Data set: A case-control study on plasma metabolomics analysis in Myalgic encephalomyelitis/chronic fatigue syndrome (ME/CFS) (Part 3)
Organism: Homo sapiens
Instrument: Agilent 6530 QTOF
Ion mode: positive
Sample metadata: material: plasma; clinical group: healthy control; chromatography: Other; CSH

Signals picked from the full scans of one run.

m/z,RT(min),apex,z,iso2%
988.722,10.38,2.3e3,1,-
195.123,10.39,4.9e3,-,-
689.553,10.39,3.4e3,-,-
178.121,10.39,3.2e3,-,-
696.647,10.39,2.7e3,-,-
912.798,10.39,7.7e3,-,-
798.745,10.39,7.4e3,1,-
393.289,10.39,6.4e3,-,-
867.818,10.39,6.3e3,1,-
150.027,10.39,6.3e3,-,-
242.122,10.39,6.0e3,-,-
303.307,10.39,4.6e3,-,-
801.697,10.39,2.6e3,1,-
963.363,10.39,2.4e3,-,-
1379.119,10.39,2.4e3,1,-
987.709,10.39,2.3e3,-,-
206.090,10.40,1.1e4,-,-
651.597,10.40,5.5e3,-,-
847.449,10.40,5.3e3,-,-
731.533,10.41,1.0e4,1,-
695.641,10.41,7.5e3,-,-
895.837,10.41,4.3e3,-,-
230.139,10.41,4.3e3,-,-
300.285,10.41,4.2e3,-,-
161.131,10.41,4.1e3,-,-
965.828,10.41,2.5e3,-,-
723.683,10.42,8.6e3,-,-
281.165,10.42,4.9e3,-,-
845.451,10.42,4.5e3,-,-
1021.923,10.42,3.5e3,-,-
826.766,10.42,3.1e3,-,-
368.419,10.42,2.7e3,-,-
687.548,10.43,1.1e4,1,-
663.453,10.43,1.1e4,1,-
866.814,10.43,1.0e4,-,-
730.536,10.43,9.1e3,-,-
386.377,10.43,5.4e3,-,-
261.146,10.43,3.5e3,-,-
383.329,10.43,3.4e3,-,-
271.237,10.43,2.9e3,-,-
233.224,10.43,2.4e3,-,-
1378.113,10.43,2.3e3,-,-
153.137,10.44,4.9e3,-,-
856.737,10.44,4.6e3,-,-
219.209,10.44,3.9e3,-,-
257.226,10.44,3.5e3,-,-
313.287,10.44,3.5e3,-,-
189.161,10.44,3.3e3,-,-
969.643,10.44,2.5e3,-,-
298.270,10.44,2.4e3,-,-
864.796,10.44,5.8e3,1,-
194.118,10.44,5.7e3,-,-
908.852,10.44,4.2e3,-,-
175.147,10.44,2.8e3,-,-
285.255,10.44,2.7e3,-,-
147.115,10.44,2.4e3,-,-
372.360,10.45,1.1e4,-,-
869.707,10.45,6.5e3,-,-
911.690,10.45,5.9e3,-,-
243.208,10.45,4.4e3,-,-
913.683,10.45,2.8e3,-,-
203.179,10.45,2.4e3,-,-
308.206,10.45,2.3e3,-,-
889.797,10.46,1.1e4,-,-
976.832,10.46,6.0e3,-,-
1684.461,10.46,5.2e3,1,58
236.170,10.46,4.3e3,-,-
165.112,10.46,4.0e3,-,-
303.310,10.46,3.3e3,-,-
136.066,10.46,3.0e3,-,-
1056.624,10.46,2.5e3,-,-
300.146,10.48,7.9e3,-,-
188.054,10.48,7.1e3,-,-
258.098,10.48,5.7e3,-,-
975.826,10.48,3.2e3,-,-
996.660,10.48,2.4e3,-,-
242.121,10.49,5.9e3,-,-
940.702,10.49,5.3e3,-,-
697.594,10.49,4.4e3,1,-
350.254,10.49,3.7e3,-,-
1055.618,10.49,3.5e3,-,-
178.123,10.49,3.4e3,-,-
1053.616,10.49,3.2e3,-,-
857.761,10.49,3.2e3,1,-
276.195,10.49,2.4e3,-,-
275.275,10.49,4.1e3,-,-
997.659,10.49,4.0e3,1,-
138.128,10.49,3.1e3,-,-
228.106,10.50,5.8e3,-,-
964.724,10.50,5.5e3,-,-
995.659,10.50,4.1e3,-,-
303.306,10.50,3.9e3,-,-
941.824,10.51,8.7e3,-,-
977.828,10.51,6.3e3,1,-
1054.615,10.51,2.6e3,-,-
939.800,10.53,4.6e3,-,-
368.268,10.53,2.9e3,-,-
136.068,10.53,2.6e3,-,-
963.716,10.53,7.8e3,-,-
178.120,10.53,3.3e3,-,-
1021.668,10.54,3.0e3,-,-
465.374,10.54,2.3e3,-,-
912.798,10.56,9.4e3,1,-
718.648,10.56,2.8e3,-,-
921.733,10.58,9.1e3,1,-
435.325,10.58,3.7e3,-,-
752.565,10.58,2.8e3,-,-
976.833,10.58,4.7e3,-,-
671.576,10.58,4.3e3,-,-
167.153,10.58,3.8e3,-,-
550.628,10.58,3.5e3,1,-
533.904,10.58,3.2e3,-,-
811.755,10.58,3.2e3,-,-
252.228,10.58,3.0e3,-,-
205.187,10.59,2.6e3,-,-
368.423,10.59,2.4e3,-,-
236.167,10.60,5.0e3,-,-
551.929,10.60,4.2e3,-,-
671.570,10.60,3.1e3,-,-
708.665,10.60,2.7e3,-,-
1020.894,10.61,4.9e3,-,-
383.361,10.61,4.2e3,-,-
548.924,10.61,3.5e3,-,-
860.766,10.61,3.4e3,-,-
269.252,10.61,2.7e3,-,-
750.709,10.62,8.1e3,1,-
810.752,10.62,5.0e3,-,-
681.635,10.62,4.6e3,1,-
228.107,10.62,4.1e3,-,-
384.361,10.62,3.0e3,-,-
254.245,10.62,3.0e3,-,-
841.726,10.62,2.9e3,-,-
140.903,10.62,2.8e3,-,-
592.958,10.62,2.8e3,-,-
722.681,10.62,2.8e3,-,-
283.258,10.62,2.3e3,-,-
764.718,10.63,2.7e3,-,-
494.412,10.63,2.4e3,-,-
680.635,10.63,6.3e3,-,-
267.255,10.63,6.0e3,-,-
520.886,10.63,3.7e3,-,-
1034.906,10.63,3.0e3,1,-
199.174,10.63,2.7e3,-,-
736.695,10.64,5.0e3,1,-
865.795,10.64,4.8e3,-,-
381.292,10.64,3.7e3,-,-
135.083,10.65,7.0e3,-,-
654.619,10.65,3.7e3,1,-
907.848,10.66,7.9e3,-,-
738.709,10.66,5.2e3,1,-
390.283,10.66,2.5e3,-,-
931.808,10.67,7.7e3,-,-
724.696,10.67,3.8e3,-,-
256.819,10.67,3.3e3,-,-
931.798,10.68,9.1e3,-,-
867.744,10.68,9.0e3,1,21
1022.907,10.68,6.6e3,-,-
948.882,10.68,6.4e3,-,-
894.775,10.68,5.6e3,-,-
765.576,10.68,5.4e3,-,-
669.635,10.68,4.0e3,-,-
778.592,10.68,3.2e3,-,-
196.865,10.68,2.7e3,-,-
283.263,10.68,2.6e3,-,-
710.679,10.68,2.4e3,-,-
198.861,10.68,3.2e3,-,-
979.841,10.68,2.7e3,-,-
893.760,10.69,8.4e3,-,-
254.822,10.69,3.0e3,-,-
725.700,10.69,2.6e3,-,-
138.126,10.70,3.8e3,-,-
199.172,10.70,3.8e3,-,-
592.950,10.70,2.7e3,-,-
303.308,10.72,4.3e3,-,-
1036.924,10.72,4.2e3,1,31
533.909,10.73,2.7e3,-,-
914.817,10.73,8.3e3,-,-
1023.912,10.73,4.6e3,-,-
440.218,10.73,3.9e3,-,-
242.121,10.73,3.8e3,-,-
230.139,10.74,3.1e3,-,-
167.150,10.74,2.7e3,-,-
453.228,10.76,6.7e3,-,-
269.248,10.76,3.0e3,-,-
1024.917,10.76,2.9e3,-,-
778.743,10.76,2.8e3,-,-
435.321,10.77,4.4e3,-,-
242.224,10.77,4.4e3,-,-
252.226,10.77,3.8e3,-,-
752.565,10.77,3.1e3,-,-
136.064,10.77,2.9e3,-,-
159.032,10.77,2.3e3,-,-
694.651,10.78,8.0e3,-,-
197.177,10.78,8.0e3,-,-
255.235,10.78,7.1e3,-,-
254.242,10.78,3.7e3,-,-
606.975,10.78,3.7e3,-,-
338.092,10.78,3.4e3,-,-
764.717,10.78,3.2e3,1,-
196.863,10.78,2.5e3,-,-
518.885,10.78,2.3e3,-,-
982.879,10.78,7.7e3,1,-
968.858,10.78,6.9e3,1,-
302.146,10.78,4.1e3,-,-
426.200,10.79,4.5e3,-,-
520.891,10.81,3.0e3,-,-
381.288,10.82,3.4e3,-,-
1688.508,10.83,3.8e3,1,76
978.855,10.83,3.6e3,1,93
368.273,10.83,3.0e3,-,-
778.598,10.83,2.7e3,-,-
936.891,10.83,1.1e4,1,-
300.288,10.83,4.8e3,-,-
830.738,10.83,3.5e3,-,-
134.100,10.83,3.3e3,-,-
871.728,10.84,5.0e3,-,-
955.840,10.84,4.6e3,-,-
942.725,10.84,4.3e3,-,-
178.122,10.84,3.5e3,-,-
1057.641,10.84,3.1e3,-,-
1055.646,10.84,2.7e3,-,-
283.262,10.84,2.6e3,-,-
242.121,10.85,6.1e3,-,-
871.715,10.85,5.0e3,-,-
413.272,10.85,4.1e3,-,-
239.150,10.85,3.2e3,-,-
913.702,10.85,2.4e3,-,-
893.837,10.86,7.0e3,-,-
997.683,10.86,4.8e3,1,81
577.523,10.86,3.3e3,-,-
151.097,10.86,2.7e3,-,-
854.807,10.87,8.1e3,-,-
829.732,10.87,5.0e3,-,-
228.105,10.87,4.9e3,-,-
258.099,10.87,4.6e3,-,-
651.607,10.87,4.5e3,-,-
913.714,10.87,3.6e3,-,-
275.277,10.87,3.6e3,-,-
664.462,10.87,3.3e3,-,-
924.016,10.87,3.3e3,-,-
870.004,10.87,2.5e3,-,-
950.897,10.88,7.8e3,-,-
300.148,10.88,6.1e3,-,-
966.742,10.88,4.9e3,-,-
942.822,10.88,2.4e3,-,-
603.538,10.88,2.3e3,-,-
943.847,10.89,7.0e3,-,-
910.795,10.89,5.5e3,1,-
230.142,10.89,4.1e3,-,-
915.843,10.89,2.5e3,-,-
243.211,10.89,2.5e3,-,-
651.614,10.90,3.1e3,1,-
303.310,10.90,2.9e3,-,-
968.770,10.90,2.5e3,-,-
957.848,10.90,2.4e3,-,-
965.736,10.91,6.7e3,-,-
912.877,10.91,2.7e3,-,-
1023.688,10.91,2.5e3,-,-
642.621,10.92,8.2e3,1,-
923.751,10.92,7.4e3,1,-
663.459,10.92,6.5e3,-,-
695.654,10.92,5.6e3,-,-
281.166,10.92,4.1e3,-,-
689.566,10.92,3.9e3,1,-
150.026,10.92,3.7e3,-,-
1055.634,10.92,2.5e3,-,-
178.120,10.92,2.3e3,-,-
967.731,10.93,3.7e3,-,-
368.267,10.93,3.6e3,-,-
205.185,10.93,2.3e3,-,-
647.574,10.93,2.3e3,-,-
955.851,10.93,7.9e3,-,-
464.375,10.93,6.7e3,-,-
195.123,10.93,4.9e3,-,-
694.648,10.93,4.2e3,-,-
710.683,10.93,3.2e3,-,-
187.063,10.93,3.1e3,-,-
914.843,10.93,2.6e3,-,-
667.622,10.93,2.6e3,-,-
592.962,10.93,2.4e3,-,-
999.915,10.94,9.1e3,-,-
413.266,10.94,8.8e3,-,-
724.698,10.94,4.7e3,1,-
711.688,10.94,2.7e3,-,-
696.659,10.94,2.6e3,1,-
159.028,10.94,2.4e3,-,-
752.727,10.95,8.6e3,1,-
480.396,10.95,8.2e3,-,-
862.786,10.95,4.5e3,-,-
712.694,10.95,3.1e3,-,-
752.564,10.95,3.1e3,-,-
738.712,10.96,8.6e3,1,17
187.059,10.96,5.0e3,-,-
838.784,10.96,4.5e3,-,-
778.590,10.96,2.4e3,-,-
1012.926,10.97,6.1e3,1,53
368.273,10.97,4.0e3,-,-
984.892,10.97,3.2e3,1,-
726.706,10.97,2.9e3,1,-
1001.933,10.97,2.7e3,-,-
249.252,10.97,2.5e3,-,-
167.153,10.97,2.4e3,-,-
450.355,10.97,2.4e3,-,-
256.820,10.99,3.5e3,-,-
314.780,10.99,2.3e3,-,-
269.250,11.00,2.7e3,-,-
933.834,11.01,5.1e3,-,-
863.788,11.01,2.7e3,-,-
942.915,11.02,1.1e4,-,-
520.885,11.02,3.6e3,-,-
390.285,11.02,2.7e3,-,-
924.877,11.02,2.4e3,-,-
936.878,11.02,3.3e3,-,-
198.862,11.02,3.2e3,-,-
839.786,11.02,3.0e3,-,-
1014.936,11.02,2.9e3,-,-
592.948,11.03,3.1e3,-,-
508.864,11.03,2.4e3,-,-
873.824,11.04,3.4e3,-,-
924.007,11.04,2.7e3,-,-
860.806,11.05,3.3e3,1,-
230.140,11.05,3.1e3,-,-
938.900,11.06,9.1e3,-,-
913.879,11.06,6.2e3,-,-
895.785,11.06,6.0e3,-,-
952.913,11.06,5.7e3,-,-
932.848,11.06,5.1e3,-,-
195.120,11.06,3.2e3,-,-
383.359,11.06,3.0e3,-,-
167.146,11.06,2.9e3,-,-
1024.916,11.06,2.5e3,1,41
916.832,11.07,8.6e3,1,-
167.152,11.07,2.5e3,-,-
544.921,11.07,2.4e3,-,-
172.204,11.07,2.4e3,-,-
228.102,11.09,3.4e3,-,-
750.695,11.09,2.3e3,-,-
303.307,11.10,3.6e3,-,-
740.730,11.11,4.2e3,-,-
551.929,11.11,4.1e3,-,-
140.903,11.11,2.6e3,-,-
134.098,11.11,2.4e3,-,-
258.104,11.11,2.3e3,-,-
236.168,11.12,4.6e3,-,-
199.173,11.12,4.6e3,-,-
283.264,11.12,2.6e3,-,-
300.147,11.13,4.2e3,-,-
740.723,11.13,3.8e3,-,-
122.060,11.14,1.1e4,-,-
126.106,11.14,2.7e3,-,-
778.594,11.14,2.6e3,-,-
159.027,11.15,2.8e3,-,-
242.225,11.16,5.3e3,-,-
238.210,11.16,4.2e3,-,-
726.714,11.16,3.5e3,-,-
533.906,11.16,3.4e3,-,-
196.864,11.16,2.7e3,-,-
195.219,11.16,2.4e3,-,-
450.353,11.16,2.3e3,-,-
269.251,11.16,2.3e3,-,-
955.843,11.17,3.9e3,-,-
923.997,11.17,3.7e3,-,-
250.988,11.17,2.3e3,-,-
136.063,11.17,3.6e3,-,-
165.111,11.17,2.5e3,-,-
411.184,11.17,2.3e3,-,-
252.226,11.18,3.9e3,-,-
194.118,11.18,3.3e3,-,-
352.108,11.18,2.9e3,-,-
178.119,11.19,2.6e3,-,-
275.275,11.20,3.3e3,-,-
242.119,11.20,3.1e3,-,-
159.030,11.20,2.3e3,-,-
300.148,11.21,4.5e3,-,-
545.929,11.22,2.3e3,-,-
894.843,11.22,3.5e3,1,-
748.038,11.22,3.0e3,-,-
283.262,11.22,2.5e3,-,-
136.068,11.22,2.4e3,-,-
272.267,11.22,2.3e3,-,-
935.868,11.23,9.0e3,-,-
544.926,11.23,2.8e3,-,-
592.954,11.24,3.5e3,-,-
390.281,11.24,3.3e3,-,-
967.742,11.24,2.4e3,-,-
1016.957,11.24,2.3e3,-,-
236.166,11.25,4.3e3,-,-
857.756,11.25,3.3e3,-,-
199.171,11.25,3.0e3,-,-
945.863,11.25,2.7e3,-,-
877.797,11.25,2.3e3,-,-
957.864,11.26,6.2e3,1,-
1002.936,11.26,4.6e3,-,-
925.768,11.26,4.4e3,-,-
894.843,11.26,3.2e3,-,-
524.882,11.26,2.4e3,-,-
195.122,11.27,3.7e3,-,-
899.749,11.27,2.8e3,-,-
167.153,11.27,2.4e3,-,-
134.100,11.27,3.3e3,-,-
